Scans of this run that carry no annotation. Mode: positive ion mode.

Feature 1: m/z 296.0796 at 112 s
strong (>30%): 296.079
medium (5-30%): 168.057 236.058 237.063 268.047
weak (<5%): 153.000 155.123 165.037 169.039 180.023 204.089 229.090 232.912 277.928

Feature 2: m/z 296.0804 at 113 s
strong (>30%): 296.080
medium (5-30%): 168.063 236.052 237.060
weak (<5%): 136.939 174.945 180.057 208.023 209.064 221.863 229.018 256.042 268.052 276.931

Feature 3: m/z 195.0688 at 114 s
strong (>30%): 195.069
medium (5-30%): 138.042
weak (<5%): 110.042 125.939 126.017 135.019 136.910 139.045 148.989 151.946 152.937 154.946 154.961 156.939

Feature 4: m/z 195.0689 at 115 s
strong (>30%): 195.070
medium (5-30%): 138.043
weak (<5%): 110.043 130.974 135.020 136.020 141.950 149.071 173.840 176.191 178.963

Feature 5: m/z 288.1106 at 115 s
strong (>30%): 212.090 238.071 256.081 288.114
medium (5-30%): 119.059 154.043 156.068 182.040 194.994 210.074 211.078 213.095 230.985 257.085

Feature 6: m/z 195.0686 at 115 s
strong (>30%): 195.069
medium (5-30%): 135.020 138.042
weak (<5%): 89.031 114.945 120.956 130.980 139.040 141.944 143.967 152.927 161.011 164.070 170.961

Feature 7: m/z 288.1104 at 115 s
strong (>30%): 212.089 238.069 288.112
medium (5-30%): 145.940 155.049 182.038 194.923 210.071 213.087 222.928 225.984 256.082 257.085 258.087

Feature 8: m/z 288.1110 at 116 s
strong (>30%): 212.091 256.085 288.111
medium (5-30%): 113.034 182.037 194.041 211.074 213.091 224.872 238.073 239.074 245.022 250.941 270.101

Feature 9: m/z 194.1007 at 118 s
strong (>30%): 135.019 194.100
medium (5-30%): 86.945 118.915 133.064 134.916 143.009 146.946 151.896 152.930 156.942 160.034 164.963 182.963

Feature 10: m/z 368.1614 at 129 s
strong (>30%): 350.148 351.147 368.164
medium (5-30%): 122.080 159.043 164.086 216.878 232.081 262.094 273.086 298.983 304.108 332.100 340.968

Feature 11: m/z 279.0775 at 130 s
strong (>30%): 279.079
medium (5-30%): 92.020 124.062 155.989 186.010 187.089 193.885 204.025 205.029 251.924 268.878
weak (<5%): 223.010 231.925 274.923

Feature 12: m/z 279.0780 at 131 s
strong (>30%): 279.078
medium (5-30%): 92.020 108.017 124.061 155.988 186.014 204.026
weak (<5%): 109.020 122.045 125.062 156.993 187.014 205.027 213.096

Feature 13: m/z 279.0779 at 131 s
strong (>30%): 279.078
medium (5-30%): 92.019 108.017 124.061 155.989 186.013 204.026
weak (<5%): 122.046 125.064 156.993 187.016 205.029 213.096 214.101

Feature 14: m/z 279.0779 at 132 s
strong (>30%): 279.078
medium (5-30%): 92.020 108.017 124.061 155.989 186.014 204.026
weak (<5%): 122.045 125.065 156.991 187.016 205.027 206.023 213.096

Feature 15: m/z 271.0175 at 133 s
strong (>30%): 155.989 271.018
medium (5-30%): 92.019 108.016 156.993 157.988
weak (<5%): 116.004

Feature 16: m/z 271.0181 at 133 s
strong (>30%): 155.989 271.018
medium (5-30%): 92.020 108.016 116.001 156.992

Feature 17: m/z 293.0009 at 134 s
strong (>30%): 293.002
medium (5-30%): 117.974 121.061 131.977 139.013 144.979 158.951 212.883 220.887 236.054 236.854 267.003 271.021 291.147

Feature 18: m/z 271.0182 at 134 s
strong (>30%): 155.989 271.019
medium (5-30%): 92.019 108.017 156.992

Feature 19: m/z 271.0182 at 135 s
strong (>30%): 155.989 271.019
medium (5-30%): 92.020 108.017 156.992
weak (<5%): 116.001 157.986

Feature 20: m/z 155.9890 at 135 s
strong (>30%): 92.019 108.017 155.992
medium (5-30%): 93.024 106.940 109.073 113.939 120.067 124.951 126.973 128.995 131.951

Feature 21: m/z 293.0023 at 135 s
strong (>30%): 293.001
medium (5-30%): 291.111
weak (<5%): 123.091 165.906 176.987 206.963 208.896 226.896 247.866 253.915 256.866 276.878 283.003 291.163

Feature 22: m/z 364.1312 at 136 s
strong (>30%): 188.084 256.081 318.083
medium (5-30%): 164.088 176.984 178.067 228.050 274.102 282.931 319.085 338.898 346.857 359.857 364.133

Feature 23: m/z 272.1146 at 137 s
strong (>30%): 155.989
medium (5-30%): 92.018 108.017 157.985 198.073 272.114
weak (<5%): 109.018 226.071

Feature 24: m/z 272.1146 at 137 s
strong (>30%): 155.990 198.072 272.115
medium (5-30%): 92.020 108.018 109.019 156.990 226.071 227.072 244.081
weak (<5%): 107.058 143.044 171.110 227.110

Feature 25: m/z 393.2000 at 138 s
strong (>30%): 348.995 393.201
medium (5-30%): 101.106 127.964 207.933 219.893 264.916 318.861 323.082 334.943 336.999 359.999 366.899 383.988

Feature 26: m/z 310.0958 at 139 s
strong (>30%): 310.094
medium (5-30%): 182.040 210.039 217.983 236.051 238.025 238.073 244.983 272.904 282.065 286.002 288.919 294.219
weak (<5%): 193.956

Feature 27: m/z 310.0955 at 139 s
strong (>30%): 238.071 310.097
medium (5-30%): 182.039 210.037 239.075 282.064
weak (<5%): 182.075 183.042 195.044 210.077 272.987 282.036 283.068 288.923

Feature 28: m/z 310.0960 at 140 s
strong (>30%): 238.070 310.096
medium (5-30%): 182.040 210.038 210.072 282.065
weak (<5%): 194.043 195.047 236.057 239.073 283.066

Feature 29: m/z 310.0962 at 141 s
strong (>30%): 238.071 310.097
medium (5-30%): 182.041 210.038 210.076 239.071 282.062 283.059
weak (<5%): 183.044 196.052 229.874 259.905 296.913

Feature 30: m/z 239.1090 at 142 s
strong (>30%): 239.110
medium (5-30%): 90.951 117.012 140.933 146.093 149.028 150.943 152.909 155.979 176.991 208.131 208.947 214.906 217.982

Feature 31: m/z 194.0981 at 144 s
strong (>30%): 135.020 194.097
medium (5-30%): 89.029 107.019 107.935 130.976 152.945 166.065 167.895 169.031 175.054 187.043

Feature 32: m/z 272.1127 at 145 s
strong (>30%): 226.070 272.112
medium (5-30%): 140.056 154.048 155.988 158.924 169.069 170.074 198.072 201.932 244.082 252.902 253.119 260.899

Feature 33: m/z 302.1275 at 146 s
strong (>30%): 238.069 270.098 302.128
medium (5-30%): 123.062 131.010 147.099 189.896 210.034 211.959 220.896 221.869 230.915 271.099 276.903

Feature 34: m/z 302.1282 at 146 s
strong (>30%): 238.071 270.098 302.130
medium (5-30%): 154.041 182.040 210.037 210.071 215.956 222.034 236.932 239.070 240.085 271.105
weak (<5%): 211.039

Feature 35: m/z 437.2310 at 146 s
strong (>30%): 437.230
medium (5-30%): 191.051 264.934 267.111 284.919 316.953 323.915 328.985 334.960 348.861 389.009 393.161 417.160 420.516

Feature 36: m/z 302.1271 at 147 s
strong (>30%): 238.069 270.098 302.126
medium (5-30%): 160.163 182.036 210.036 210.072 239.072 271.106 278.025
weak (<5%): 167.054 203.017 224.061 270.838

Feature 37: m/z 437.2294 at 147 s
strong (>30%): 437.231
medium (5-30%): 178.865 274.924 289.002 289.297 299.856 306.037 339.904 339.954 365.331 365.991 371.910 393.999 425.955

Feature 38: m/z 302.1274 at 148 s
strong (>30%): 238.071 270.099 302.128
medium (5-30%): 182.038 210.038 210.073 239.076 271.101
weak (<5%): 123.056 222.886 260.917 261.017 264.129 288.919

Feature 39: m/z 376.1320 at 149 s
strong (>30%): 130.974 332.141
medium (5-30%): 97.034 100.963 115.052 164.984 226.070 227.075 300.112 317.172 318.037 348.906 370.145 376.127

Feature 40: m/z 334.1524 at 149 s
strong (>30%): 201.097 275.136 334.153
medium (5-30%): 126.999 147.893 212.804 228.083 229.092 236.867 246.108 275.051 288.137 290.152 332.133

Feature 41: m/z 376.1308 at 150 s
strong (>30%): 80.917 130.976 148.991 214.063 226.069 227.067 229.093 258.838 278.013 290.044 292.941 300.114 315.968 332.136

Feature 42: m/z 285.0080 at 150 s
strong (>30%): 155.989 285.011
medium (5-30%): 92.019 108.018 129.992 156.995 157.985
weak (<5%): 86.066 153.033 283.142

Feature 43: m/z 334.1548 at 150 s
strong (>30%): 229.094 275.143 334.156
medium (5-30%): 122.923 123.056 202.099 235.906 255.879 262.135 313.202 314.887 315.076 326.882 332.131

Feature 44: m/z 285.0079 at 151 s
strong (>30%): 155.989 285.008
medium (5-30%): 92.020 108.017 156.993

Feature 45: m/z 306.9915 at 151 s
strong (>30%): 306.989
medium (5-30%): 123.090 146.935 158.978 159.941 160.068 180.881 182.041 193.036 200.026 202.853 209.856 264.859 282.063

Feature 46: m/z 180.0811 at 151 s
strong (>30%): 180.082
medium (5-30%): 95.944 123.016 126.943 147.023 150.875 152.979 157.943 162.069 163.070

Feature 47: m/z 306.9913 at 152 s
strong (>30%): 306.994
medium (5-30%): 92.018 183.130 242.034 305.151
weak (<5%): 88.922 94.030 130.982 131.982 141.087 160.839 249.089 249.240 263.031

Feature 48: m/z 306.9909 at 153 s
strong (>30%): 306.992
medium (5-30%): 254.859
weak (<5%): 84.929 156.866 163.051 200.909 245.957 250.922 256.876 261.128 275.025 285.005 300.838 305.152

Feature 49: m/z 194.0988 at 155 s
strong (>30%): 135.021 194.098
medium (5-30%): 84.931 89.028 123.998 128.011 130.975 136.029 149.111 152.021 167.011 175.056 185.063 187.780

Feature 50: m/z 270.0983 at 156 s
strong (>30%): 238.069 270.097
medium (5-30%): 80.917 81.994 123.048 130.977 155.998 181.068 189.071 194.042 222.890 226.077 227.931 239.085

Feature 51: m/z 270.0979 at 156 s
strong (>30%): 182.042 210.039 238.070 270.098
medium (5-30%): 84.928 132.967 155.052 176.989 179.084 182.958 204.902 211.042 224.919 256.866

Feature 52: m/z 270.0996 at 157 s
strong (>30%): 238.069 270.102
medium (5-30%): 97.068 121.933 148.990 153.855 176.987 182.038 197.057 206.880 211.079 224.934 225.943 258.942

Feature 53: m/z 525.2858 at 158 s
strong (>30%): 525.286
medium (5-30%): 258.870 309.889 421.114 474.907
weak (<5%): 186.942 215.049 242.957 286.158 427.138 430.329 430.864 445.003 472.932

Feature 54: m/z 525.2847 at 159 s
strong (>30%): 525.284
medium (5-30%): 152.869 164.896 171.094 283.779 340.035 389.807 412.714 429.960 443.320 463.992 469.994 490.209
weak (<5%): 209.089

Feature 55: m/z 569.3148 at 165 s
strong (>30%): 569.311
medium (5-30%): 134.974 213.850 217.025 361.161 367.202 379.983 382.141 387.001 445.846 456.072 466.936 476.848 483.987

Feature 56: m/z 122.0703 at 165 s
strong (>30%): 113.940 122.069
medium (5-30%): 79.021 81.913 99.917 105.009 109.916 115.921

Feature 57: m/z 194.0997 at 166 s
strong (>30%): 194.099
medium (5-30%): 76.939 84.931 134.953 135.019 149.941 164.963 167.003 187.046
weak (<5%): 97.962 100.941 138.981 167.980 186.984

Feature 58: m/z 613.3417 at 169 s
strong (>30%): 613.339
medium (5-30%): 222.878 237.097 283.042 290.292 372.936 383.004 424.125 426.815 453.247 470.780 495.977 519.857 554.795

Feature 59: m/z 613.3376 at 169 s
strong (>30%): 613.343
medium (5-30%): 115.009 222.890 285.292 309.792 323.028 333.881 353.093 363.040 403.964 515.750 525.704 557.453 582.426

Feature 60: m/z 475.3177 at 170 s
strong (>30%): 475.321
medium (5-30%): 152.931 225.975 226.859 240.931 278.878 279.264 323.223 357.162 370.880 417.989 420.929 420.991 432.920

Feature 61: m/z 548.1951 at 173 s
strong (>30%): 548.190
medium (5-30%): 90.950 238.071 239.075 306.890 359.143 377.940 404.101 420.816 432.919 435.170 464.388 464.454 472.999

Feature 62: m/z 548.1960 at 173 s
strong (>30%): 238.070 548.188
medium (5-30%): 137.075 226.826 319.145 393.183 414.478 455.987 461.988 484.830 487.532 516.166 535.893 544.284

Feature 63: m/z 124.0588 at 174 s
strong (>30%): 124.061
medium (5-30%): 81.905 81.978 91.971 99.917 116.944
weak (<5%): 84.928

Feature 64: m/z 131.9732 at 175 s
strong (>30%): 80.962 87.983 103.980 121.993
medium (5-30%): 86.059 86.100 90.874 97.940 112.966 121.974 126.970

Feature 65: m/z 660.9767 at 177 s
strong (>30%): 196.935 250.863 251.129 348.784 368.408 409.082 439.171 451.503 479.053 540.000 575.008 588.463 597.319 632.764

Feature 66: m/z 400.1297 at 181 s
strong (>30%): 400.129
medium (5-30%): 98.030 115.934 207.013 219.008 249.058 296.114 325.990 346.985 356.993 361.095 366.979
weak (<5%): 210.066 349.978

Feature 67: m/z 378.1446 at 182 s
strong (>30%): 332.104
medium (5-30%): 130.973 160.053 191.075 245.084 272.075 289.004 299.917 318.118 329.895 333.103 340.905 354.110 355.054

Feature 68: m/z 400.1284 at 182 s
strong (>30%): 400.128
medium (5-30%): 233.836 250.845 252.850 258.903 268.797 286.120 356.985 360.031 361.046 369.026 371.010 377.007 387.006

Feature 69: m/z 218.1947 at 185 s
strong (>30%): 98.955 116.967 130.976 148.066 154.911 162.945 176.987 180.995 218.198
medium (5-30%): 140.943 148.957 175.940 177.987 212.899

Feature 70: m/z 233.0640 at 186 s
strong (>30%): 233.061
medium (5-30%): 99.955 151.902 152.922 157.064 175.012 175.050 190.929 190.989 193.951 206.954 211.968 212.084 217.164

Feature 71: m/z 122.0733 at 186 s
strong (>30%): 122.070
medium (5-30%): 84.929 89.908 99.996 103.979 107.924 113.932 115.921
weak (<5%): 80.958 98.984 109.919 117.932 118.060 119.002

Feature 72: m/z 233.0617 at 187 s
strong (>30%): 233.063
medium (5-30%): 99.960 132.904 136.907 138.018 149.049 150.958 158.158 176.879 192.921 207.011 214.064 214.979 217.091

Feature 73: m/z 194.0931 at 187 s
strong (>30%): 135.018
medium (5-30%): 84.927 107.021 107.062 116.931 126.944 130.952 134.953 149.991 152.917 153.928 156.052 164.970 176.976

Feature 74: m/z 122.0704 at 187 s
strong (>30%): 122.071
medium (5-30%): 80.950 105.040 107.021 109.916 112.941 113.936 115.915 115.942

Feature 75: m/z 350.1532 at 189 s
strong (>30%): 350.149
medium (5-30%): 190.905 197.134 200.091 201.092 228.086 244.936 245.128 264.898 302.881 302.903 327.982 332.141 348.067

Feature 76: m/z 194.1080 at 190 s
strong (>30%): 135.019 173.051
medium (5-30%): 76.938 93.039 102.938 113.961 125.962 148.972 152.970 170.953 171.045 174.973 175.091 180.949

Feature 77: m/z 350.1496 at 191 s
strong (>30%): 350.151
medium (5-30%): 112.967 164.937 200.092 227.074 237.098 237.911 246.098 248.925 255.067 265.065 272.081 324.006 338.996

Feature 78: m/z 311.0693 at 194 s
strong (>30%): 156.054 311.070
medium (5-30%): 92.019 108.017 155.990 218.003 309.118
weak (<5%): 154.040 156.994 157.058 157.981 210.034 248.884 288.921

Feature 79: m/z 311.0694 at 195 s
strong (>30%): 311.070
medium (5-30%): 92.020 108.017 155.989 156.055 245.088
weak (<5%): 141.030 154.038 155.045 156.993 157.058 173.037 218.005 246.091

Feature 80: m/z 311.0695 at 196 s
strong (>30%): 311.070
medium (5-30%): 108.017 155.989 156.054
weak (<5%): 92.020 141.029 154.039 155.046 156.992 157.057 173.037 218.006 245.088 246.092

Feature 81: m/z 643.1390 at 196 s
strong (>30%): 333.053
medium (5-30%): 334.055 335.052
weak (<5%): 349.019

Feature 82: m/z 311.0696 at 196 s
strong (>30%): 311.070
medium (5-30%): 108.017 155.989 156.054
weak (<5%): 92.020 127.024 141.030 154.039 155.046 156.992 157.057 173.038 218.006 245.088

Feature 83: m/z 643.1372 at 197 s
strong (>30%): 333.050
medium (5-30%): 138.982 334.055 472.410 538.940 602.017 641.001
weak (<5%): 224.872 311.135 335.166 481.030 486.745 515.165 522.489

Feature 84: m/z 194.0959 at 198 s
strong (>30%): 135.020 194.098
medium (5-30%): 84.930 111.019 115.930 116.909 134.026 136.095 138.980 152.928 156.946 170.938 179.065 186.948

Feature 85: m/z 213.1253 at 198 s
strong (>30%): 125.961 213.126
medium (5-30%): 84.929 122.014 131.905 132.002 133.947 135.057 144.962 186.900 189.934 195.116 197.094 202.090

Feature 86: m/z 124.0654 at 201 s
strong (>30%): 95.055 107.030 113.936 115.940

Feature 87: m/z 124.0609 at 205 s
strong (>30%): 124.060
medium (5-30%): 77.972 81.908 85.981 97.036 99.921 109.912 113.896
weak (<5%): 109.001

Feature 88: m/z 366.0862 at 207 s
strong (>30%): 366.086
medium (5-30%): 148.988 153.052 212.909 226.923 232.911 239.038 283.866 294.122 302.828 307.145 328.944 330.904 349.160

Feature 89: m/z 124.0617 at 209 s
strong (>30%): 124.062
medium (5-30%): 84.928 90.916 105.978 121.994

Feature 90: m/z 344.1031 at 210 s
strong (>30%): 298.058 316.070
medium (5-30%): 86.947 132.902 132.942 156.866 227.016 228.905 257.037 278.031 299.066 299.194 302.911 321.380

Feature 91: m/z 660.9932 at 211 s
strong (>30%): 86.065 115.011 170.972 332.327 362.867 422.883 464.921 515.992 556.339 561.453 566.968 611.793 629.845 639.002

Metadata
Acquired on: maXis
Run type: standard
Dataset: 20200205 FecalKit LCMS Evaluation
